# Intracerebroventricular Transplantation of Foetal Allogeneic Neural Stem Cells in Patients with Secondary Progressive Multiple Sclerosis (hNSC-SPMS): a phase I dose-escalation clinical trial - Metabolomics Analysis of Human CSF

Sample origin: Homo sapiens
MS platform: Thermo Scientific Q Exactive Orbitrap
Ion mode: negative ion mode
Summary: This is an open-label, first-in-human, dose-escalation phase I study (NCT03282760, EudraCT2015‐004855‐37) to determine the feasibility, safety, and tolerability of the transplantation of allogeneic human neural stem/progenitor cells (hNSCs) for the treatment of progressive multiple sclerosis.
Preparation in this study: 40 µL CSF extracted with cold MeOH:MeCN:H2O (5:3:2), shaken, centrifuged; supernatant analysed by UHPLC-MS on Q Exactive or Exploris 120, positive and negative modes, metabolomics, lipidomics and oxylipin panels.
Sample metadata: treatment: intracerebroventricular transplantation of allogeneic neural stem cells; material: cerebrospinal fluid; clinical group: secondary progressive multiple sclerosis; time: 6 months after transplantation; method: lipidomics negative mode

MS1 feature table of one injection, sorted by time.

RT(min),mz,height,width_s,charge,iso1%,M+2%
3.38,166.0978,1.4e4,58,-,-,-
3.38,227.1401,1.4e4,61,-,-,-
3.38,253.1559,1.4e4,3,-,-,-
3.38,845.5647,1.6e4,2,-,-,-
3.38,244.1555,1.6e4,6,-,-,-
3.39,828.5751,3.0e4,7,-,-,-
3.39,819.1564,2.7e4,6,-,-,-
3.39,1117.2124,2.5e4,16,-,-,-
3.39,645.1313,2.5e4,40,-,-,-
3.39,174.9913,1.8e4,18,-,-,-
3.39,936.1142,1.5e4,7,-,-,-
3.40,965.1975,8.5e4,17,-,-,-
3.40,842.5910,6.1e4,7,1,54,-
3.40,533.3524,3.8e4,30,1,36,-
3.40,202.0288,3.7e4,5,-,-,-
3.40,199.1085,1.4e4,79,-,-,-
3.41,367.3586,7.4e4,5,1,33,-
3.41,1025.1652,7.2e4,16,-,-,-
3.41,580.0710,2.9e4,5,1,58,-
3.41,984.2086,2.6e4,5,1,83,-
3.41,746.5143,2.6e4,3,-,-,-
3.41,670.1203,2.1e4,5,-,-,-
3.41,209.0930,1.5e4,64,-,-,-
3.41,144.9983,1.2e4,17,-,-,-
3.42,789.6147,4.9e4,4,1,41,-
3.42,520.3939,4.3e4,16,-,-,-
3.42,1028.1586,3.5e4,19,-,-,-
3.42,775.5989,2.9e4,6,-,-,-
3.42,824.5814,2.0e4,2,-,-,-
3.43,1117.2645,4.8e4,3,1,88,50
3.43,1091.2426,4.3e4,3,1,75,-
3.43,1099.2733,4.2e4,3,1,108,-
3.43,792.5780,4.1e4,4,1,51,-
3.43,1116.2667,3.9e4,3,-,-,-
3.43,1089.2449,3.4e4,3,1,84,-
3.43,778.5605,2.4e4,4,-,-,-
3.43,892.6086,2.0e4,2,-,-,-
3.43,748.5289,1.6e4,3,-,-,-
3.43,1175.1816,1.5e4,6,1,105,97
3.43,167.0194,1.3e4,12,-,-,-
3.44,821.5681,1.2e5,4,1,44,14
3.44,794.5486,9.8e4,4,1,56,38
3.44,886.5800,3.7e4,6,1,49,-
3.44,744.5546,2.6e4,3,-,-,-
3.44,250.1563,1.9e4,17,-,-,-
3.44,222.6784,1.8e4,5,-,-,-
3.44,418.3265,1.6e4,18,-,-,-
3.44,868.6087,1.1e5,5,1,50,-
3.44,854.5922,4.8e4,6,1,59,-
3.44,900.5974,3.0e4,4,-,-,-
3.44,1115.2146,2.9e4,12,-,-,-
3.44,790.5390,2.2e4,3,-,-,-
3.44,844.5638,1.9e4,2,-,-,-
3.44,960.6052,1.8e4,3,-,-,-
3.44,535.4053,1.8e4,10,-,-,-
3.44,946.5880,1.7e4,3,-,-,-
3.44,237.1245,1.3e4,53,-,-,-
3.44,223.9771,1.3e4,8,-,-,-
3.44,198.1244,1.2e4,4,-,-,-
3.45,519.3911,1.2e5,19,-,-,-
3.45,844.6083,1.1e5,5,1,53,-
3.45,534.4094,8.0e4,24,-,-,-
3.45,381.3742,3.6e4,6,-,-,-
3.45,847.5821,2.4e4,6,-,-,-
3.45,871.5826,1.9e4,3,-,-,-
3.45,208.1087,1.6e4,26,-,-,-
3.45,524.1125,1.4e4,21,-,-,-
3.45,594.3761,1.4e4,9,-,-,-
3.45,448.0834,1.1e4,5,-,-,-
3.46,830.5934,5.0e4,4,1,54,-
3.46,820.5628,2.2e4,7,-,-,-
3.46,220.1092,1.5e4,6,-,-,-
3.46,259.1222,1.4e4,4,-,-,-
3.47,511.3587,2.0e4,9,-,-,-
3.47,188.0824,1.1e4,15,-,-,-
3.47,968.1934,4.0e4,13,-,-,-
3.47,1191.2849,3.3e4,3,1,110,73
3.47,1165.2628,2.7e4,2,1,84,-
3.47,1173.2930,2.5e4,4,1,111,-
3.47,1163.2641,1.9e4,2,1,83,-
3.47,177.1027,1.6e4,36,-,-,-
3.48,802.5982,4.6e4,4,1,58,-
3.48,870.6216,2.8e4,8,1,54,-
3.48,1190.2843,2.7e4,3,-,-,-
3.48,194.9812,2.1e4,26,-,-,-
3.48,742.5410,1.2e4,3,-,-,-
3.48,171.0192,1.2e4,5,-,-,-
3.48,330.9839,1.1e4,10,-,-,-
3.48,657.1588,1.0e4,5,-,-,-
3.48,240.1607,8.8e3,3,-,-,-
3.49,474.3882,5.6e4,19,-,-,-
3.49,774.5455,4.9e4,4,1,62,-
3.49,804.6130,2.8e4,4,-,-,-
3.49,788.5829,2.0e4,5,-,-,-
3.49,344.0394,1.0e4,2,-,-,-
3.49,438.8283,9.1e3,22,-,-,-
3.50,510.3645,1.9e4,9,-,-,-
3.50,579.3580,1.7e4,14,-,-,-
3.50,700.5303,1.5e4,2,-,-,-
3.50,790.5962,1.3e4,3,-,-,-
3.50,520.1046,1.3e4,3,-,-,-
3.50,158.9776,1.1e4,9,-,-,-
3.50,142.0864,1.0e4,4,-,-,-
3.50,178.9424,9.9e3,4,-,-,-
3.50,649.1075,9.8e3,5,-,-,-
3.50,593.3735,3.3e4,31,-,-,-
3.50,750.5455,3.1e4,4,1,50,-
3.50,1116.2126,2.7e4,16,-,-,-
3.50,350.9732,1.2e4,4,-,-,-
3.50,647.1088,1.1e4,6,-,-,-
3.51,832.6089,3.8e4,6,1,55,-
3.51,843.6615,3.2e4,4,-,-,-
3.51,829.6469,1.7e4,4,-,-,-
3.51,817.6458,1.3e4,2,-,-,-
3.51,285.2712,1.1e4,4,-,-,-
3.51,203.0593,9.7e3,6,-,-,-
3.52,846.6241,7.7e4,4,1,52,-
3.52,869.6769,5.7e4,3,1,45,-
3.52,855.6613,2.3e4,4,-,-,-
3.52,1266.3018,2.0e4,2,1,78,-
3.52,1248.3107,1.7e4,2,1,118,-
3.52,849.5995,1.4e4,4,-,-,-
3.52,150.0551,1.3e4,72,-,-,-
3.52,1247.3091,1.3e4,2,-,-,-
3.52,1030.1930,1.2e4,4,-,-,-
3.52,161.0712,9.2e3,16,-,-,-
3.53,395.3898,1.9e4,9,-,-,-
3.53,242.1399,1.0e4,47,-,-,-
3.53,171.0142,9.7e3,11,-,-,-
3.53,219.9774,1.3e4,42,-,-,-
3.53,235.1452,1.0e4,3,-,-,-
3.53,243.1352,9.1e3,3,-,-,-
3.54,270.1465,1.3e4,56,-,-,-
3.54,245.1509,1.2e4,6,-,-,-
3.54,171.0657,1.0e4,71,-,-,-
3.55,182.0929,1.2e4,10,-,-,-
3.55,267.1356,1.1e4,8,-,-,-
3.55,225.1858,1.1e4,17,-,-,-
3.55,448.0830,1.1e4,3,-,-,-
3.55,254.9487,1.0e4,9,-,-,-
3.55,214.1084,9.1e3,9,-,-,-
3.55,212.9477,9.1e3,5,-,-,-
3.55,196.1087,1.2e4,11,-,-,-
3.55,376.1852,1.0e4,5,-,-,-
3.55,139.0503,9.2e3,2,-,-,-
3.55,1340.3181,8.9e3,2,-,-,-
3.56,547.4226,2.5e4,22,1,46,-
3.56,217.0756,1.2e4,18,-,-,-
3.56,236.9713,9.3e3,3,-,-,-
3.56,259.1219,9.0e3,2,-,-,-
3.57,857.6771,3.5e4,6,1,52,-
3.57,174.0013,1.5e4,39,-,-,-
3.57,152.0820,1.1e4,30,-,-,-
3.57,253.1559,1.1e4,34,-,-,-
3.57,871.6930,7.5e4,4,1,48,17
3.57,683.5838,1.6e4,4,-,-,-
3.57,179.0707,1.0e4,17,-,-,-
3.57,779.5741,9.9e3,3,-,-,-
3.57,309.1748,9.7e3,3,-,-,-
3.57,175.9681,9.6e3,5,-,-,-
3.57,223.1201,9.4e3,6,-,-,-
3.57,189.1028,9.1e3,4,-,-,-
3.57,165.9391,8.6e3,4,-,-,-
3.57,327.1930,8.4e3,7,-,-,-
3.58,191.0821,9.8e3,10,-,-,-
3.58,135.0553,8.6e3,5,-,-,-
3.59,729.5912,1.2e4,2,-,-,-
3.59,364.9889,1.0e4,4,-,-,-
3.59,779.5181,9.8e3,10,-,-,-
3.60,627.5215,2.3e4,4,1,47,-
3.60,874.6669,1.7e4,4,-,-,-
3.60,847.6464,1.6e4,3,-,-,-
3.60,344.0391,1.0e4,6,-,-,-
3.60,205.9616,9.5e3,10,-,-,-
3.60,232.1555,8.0e3,3,-,-,-
3.60,155.0705,7.4e3,3,-,-,-
3.61,146.0813,1.2e4,46,-,-,-
3.62,272.1508,1.2e4,46,-,-,-
3.62,160.0971,1.2e4,43,-,-,-
3.62,131.0702,9.7e3,24,-,-,-
3.62,145.0860,9.6e3,15,-,-,-
3.62,154.9329,9.6e3,3,-,-,-
3.62,134.8936,9.4e3,9,-,-,-
3.62,194.0818,8.9e3,4,-,-,-
3.62,245.1509,8.9e3,7,-,-,-
3.62,209.0851,7.5e3,4,-,-,-
3.62,199.0973,7.2e3,3,-,-,-
3.62,128.0341,7.1e3,6,-,-,-
3.62,226.1083,1.0e4,13,-,-,-
3.62,274.1666,8.7e3,6,-,-,-
3.62,213.1130,8.1e3,5,-,-,-
3.62,238.1449,7.2e3,6,-,-,-
3.63,469.0298,8.3e3,2,-,-,-
3.64,184.1337,9.4e3,2,-,-,-
3.65,617.4832,5.3e4,16,1,48,-
3.65,782.5474,1.6e4,14,-,-,-
3.65,339.3272,1.2e4,14,-,-,-
3.65,397.2449,1.2e4,8,-,-,-
3.65,226.1197,9.1e3,4,-,-,-
3.65,655.5532,4.2e4,4,1,45,-
3.65,641.5376,1.0e4,3,-,-,-
3.65,205.0979,9.5e3,20,-,-,-
3.65,243.1352,9.1e3,10,-,-,-
3.65,162.0665,8.2e3,3,-,-,-
3.65,520.1041,7.5e3,5,-,-,-
3.66,222.6782,1.5e4,3,-,-,-
3.66,257.1510,1.4e4,51,-,-,-
3.66,425.3641,8.6e3,5,-,-,-
3.67,619.4832,1.2e4,5,-,-,-
3.67,657.1586,1.1e4,8,-,-,-
3.67,257.1761,8.4e3,9,-,-,-
3.67,279.2334,8.0e3,8,-,-,-
3.67,197.1179,7.6e3,4,-,-,-
3.67,192.0773,7.1e3,2,-,-,-
3.68,196.0975,1.4e4,55,-,-,-
3.69,755.5279,1.8e4,12,-,-,-
3.69,605.4469,1.4e4,10,-,-,-
3.69,265.1561,8.9e3,2,-,-,-
3.69,302.1977,8.5e3,3,-,-,-
3.69,497.1676,8.5e3,7,-,-,-
3.69,178.0867,8.3e3,4,-,-,-
3.69,527.2558,1.0e4,14,-,-,-
3.69,231.0904,8.8e3,8,-,-,-
3.69,204.1237,7.7e3,4,-,-,-
3.70,215.1287,7.1e3,3,-,-,-
3.70,554.3471,8.2e3,3,-,-,-
3.70,357.1417,8.1e3,3,-,-,-
3.71,779.5726,1.2e4,7,-,-,-
3.71,783.5492,1.1e4,9,-,-,-
3.71,142.0863,1.1e4,26,-,-,-
3.71,135.0440,9.9e3,2,-,-,-
3.71,165.9391,8.2e3,3,-,-,-
3.71,175.9680,7.4e3,5,-,-,-
3.72,701.5432,5.4e4,15,1,61,23
3.72,683.5837,2.4e4,4,1,54,-
3.72,756.5304,1.1e4,6,-,-,-
3.72,182.1180,8.0e3,5,-,-,-
3.73,156.9801,1.1e4,29,-,-,-
3.73,501.0880,1.1e4,34,-,-,-
3.73,192.1024,6.8e3,2,-,-,-
3.74,705.5722,3.2e4,17,1,37,-
3.74,392.0748,9.0e3,8,-,-,-
3.74,678.5536,6.6e4,15,-,-,-
3.74,241.1194,1.3e4,60,-,-,-
3.74,188.0824,8.2e3,3,-,-,-
3.74,240.1608,7.5e3,3,-,-,-
3.75,674.5683,9.9e3,4,-,-,-
3.75,204.1238,7.4e3,3,-,-,-
3.75,224.0321,6.8e4,11,-,-,-
3.75,747.5468,2.8e4,16,-,-,-
3.75,155.0705,7.9e3,3,-,-,-
3.75,239.2015,7.9e3,4,-,-,-
3.75,162.0188,7.8e3,4,-,-,-
3.75,567.0070,6.8e3,3,-,-,-
3.76,704.5693,5.8e4,16,-,-,-
3.77,679.5482,5.8e4,14,1,52,-
3.77,673.5637,1.1e4,12,-,-,-
3.77,202.0982,9.4e3,9,-,-,-
3.77,215.1287,8.5e3,4,-,-,-
3.78,748.5488,1.7e4,17,1,40,-
3.78,351.2521,6.8e3,4,-,-,-
3.79,717.6147,1.8e4,17,-,-,-
3.79,239.1589,8.2e3,5,-,-,-
3.79,704.5990,2.9e4,14,-,-,-
3.79,737.5175,1.5e4,10,-,-,-
3.79,764.5355,1.3e4,10,-,-,-
3.79,497.1678,8.9e3,6,-,-,-
3.79,744.1958,8.3e3,6,-,-,-
3.79,208.0975,7.6e3,5,-,-,-
3.80,845.6380,1.4e4,15,-,-,-
3.80,187.1082,1.1e4,33,-,-,-
3.80,175.0870,9.5e3,10,-,-,-
3.80,302.1976,8.9e3,5,-,-,-
3.80,199.0972,8.8e3,8,-,-,-
3.80,251.1404,8.7e3,7,-,-,-
3.80,222.6779,8.7e3,3,-,-,-
3.81,761.5615,7.7e4,15,1,55,24
3.81,716.6138,5.9e4,15,-,-,-
3.81,327.1927,1.0e4,5,-,-,-
3.81,438.1773,8.6e3,4,-,-,-
3.81,906.6625,8.5e3,3,-,-,-
3.81,188.0923,8.5e3,4,-,-,-
3.82,182.0929,9.7e3,30,-,-,-
3.82,236.9852,9.2e3,3,-,-,-
3.82,323.2210,9.0e3,7,-,-,-
3.82,201.1128,8.8e3,10,-,-,-
3.82,439.1532,8.3e3,3,-,-,-
3.82,212.0925,7.5e3,4,-,-,-
3.82,848.6676,1.5e4,16,-,-,-
3.82,223.1199,9.7e3,5,-,-,-
3.82,250.1451,9.0e3,12,-,-,-
3.82,279.1718,8.8e3,6,-,-,-
3.82,245.1509,8.8e3,5,-,-,-
3.82,306.2010,7.5e3,5,-,-,-
3.83,261.1458,1.6e4,65,-,-,-
3.83,905.6587,1.2e4,18,-,-,-
3.83,339.3272,1.0e4,9,-,-,-
3.83,738.5196,8.3e3,6,-,-,-
3.84,823.6471,1.3e4,15,-,-,-
3.84,524.1125,1.1e4,10,-,-,-
3.84,657.1582,1.0e4,4,-,-,-
3.84,215.0926,1.0e4,25,-,-,-
3.84,147.0554,9.1e3,3,-,-,-
3.84,194.1182,9.3e3,13,-,-,-
3.84,201.1241,7.7e3,8,-,-,-
3.84,449.2948,7.3e3,4,-,-,-
3.84,200.0925,6.6e3,3,-,-,-
3.85,231.1432,1.1e4,15,-,-,-
3.85,191.0821,9.8e3,31,-,-,-
3.85,259.1219,8.4e3,4,-,-,-
3.85,128.0341,6.5e3,4,-,-,-
3.86,715.6111,9.6e4,17,-,-,-
3.86,468.2895,9.0e3,13,-,-,-
3.86,418.1959,9.0e3,7,-,-,-
3.86,215.1287,8.4e3,7,-,-,-
3.86,194.0818,7.8e3,4,-,-,-
3.86,155.0705,7.4e3,6,-,-,-
3.87,788.6742,1.3e4,18,-,-,-
3.87,502.2086,7.9e3,6,-,-,-
3.87,503.2024,1.0e4,3,-,-,-
3.87,286.2029,8.7e3,4,-,-,-
3.87,226.1083,8.1e3,7,-,-,-
3.88,831.6768,1.5e4,19,-,-,-
3.88,403.0007,9.9e3,7,-,-,-
3.89,786.6741,8.3e4,20,-,-,-
3.89,167.1182,8.1e3,4,-,-,-
3.89,167.0194,7.9e3,5,-,-,-
3.89,255.1718,6.6e3,3,-,-,-
3.89,773.6350,1.9e4,17,-,-,-
3.89,159.0767,1.9e4,58,-,-,-
3.89,469.0297,1.1e4,19,-,-,-
3.89,239.1588,9.1e3,4,-,-,-
3.89,365.2187,8.4e3,7,-,-,-
3.90,821.6484,2.2e4,15,-,-,-
3.90,1000.8669,8.8e3,5,-,-,-
3.90,731.1772,7.9e3,4,-,-,-
3.90,463.1980,7.9e3,4,-,-,-
3.91,787.6740,3.5e4,17,-,-,-
3.91,535.4095,1.3e4,22,-,-,-
3.91,223.1086,1.1e4,43,-,-,-
3.91,832.6782,1.0e4,9,-,-,-
3.91,208.0976,1.0e4,3,-,-,-
3.91,243.1797,8.7e3,14,-,-,-
3.91,720.1509,7.6e3,6,-,-,-
3.91,162.0189,7.5e3,6,-,-,-
3.91,171.1212,6.9e3,7,-,-,-
3.92,239.2017,8.1e3,7,-,-,-
3.92,1098.9585,7.9e3,3,-,-,-
3.92,223.3766,1.6e4,8,-,-,-
3.92,222.6778,9.8e3,6,-,-,-
3.94,845.6921,1.2e4,18,1,65,-
3.94,187.1334,1.1e4,49,-,-,-
3.94,175.0870,9.3e3,3,-,-,-
3.94,391.3066,9.3e3,5,-,-,-
3.94,179.0707,8.5e3,5,-,-,-
3.94,298.1568,8.4e3,4,-,-,-
3.94,197.8076,7.8e3,5,-,-,-
3.95,822.6508,1.2e4,18,-,-,-
3.95,1097.9568,9.7e3,5,-,-,-
3.95,207.0876,8.2e3,4,-,-,-
3.95,200.9043,8.2e3,4,-,-,-
3.95,220.1091,8.2e3,7,-,-,-
3.95,188.0824,7.9e3,14,-,-,-
3.95,127.0865,1.2e4,61,-,-,-
3.95,126.0549,1.0e4,50,-,-,-
3.95,279.1719,9.1e3,5,-,-,-
3.96,656.1598,1.0e4,24,-,-,-
3.97,859.7084,1.9e4,19,1,63,-
3.97,198.1244,1.0e4,13,-,-,-
3.97,445.2402,8.3e3,6,-,-,-
3.97,684.1738,7.9e3,2,-,-,-
3.97,194.0818,7.2e3,4,-,-,-
3.97,154.9329,8.3e3,3,-,-,-
3.97,667.1417,7.8e3,3,-,-,-
3.97,168.0772,6.6e3,3,-,-,-
3.98,956.8629,1.2e4,28,-,-,-
3.98,156.1021,1.2e4,55,-,-,-
3.98,292.2038,1.1e4,28,-,-,-
3.98,669.1206,9.4e3,3,-,-,-
3.98,991.8359,7.3e3,3,-,-,-
3.99,448.0833,9.0e3,4,-,-,-
3.99,139.0502,8.0e3,3,-,-,-
3.99,548.4252,7.9e3,6,-,-,-
3.99,189.9791,7.5e3,7,-,-,-
3.99,265.1560,7.5e3,5,-,-,-
3.99,188.0923,7.4e3,10,-,-,-
4.00,774.6372,1.5e4,17,-,-,-
4.00,704.5988,7.7e3,3,-,-,-
4.00,266.1516,1.3e4,71,-,-,-
4.00,502.2087,1.1e4,6,-,-,-
4.00,265.9474,1.1e4,9,-,-,-
4.00,463.1981,1.0e4,4,-,-,-
4.00,497.1677,8.7e3,10,-,-,-
4.00,174.9913,8.6e3,14,-,-,-
4.00,327.1928,8.6e3,4,-,-,-
4.00,205.0979,8.1e3,7,-,-,-
4.01,196.1087,9.0e3,16,-,-,-
4.01,145.0860,8.9e3,27,-,-,-
4.01,431.0332,8.4e3,11,-,-,-
4.01,201.1129,7.6e3,8,-,-,-
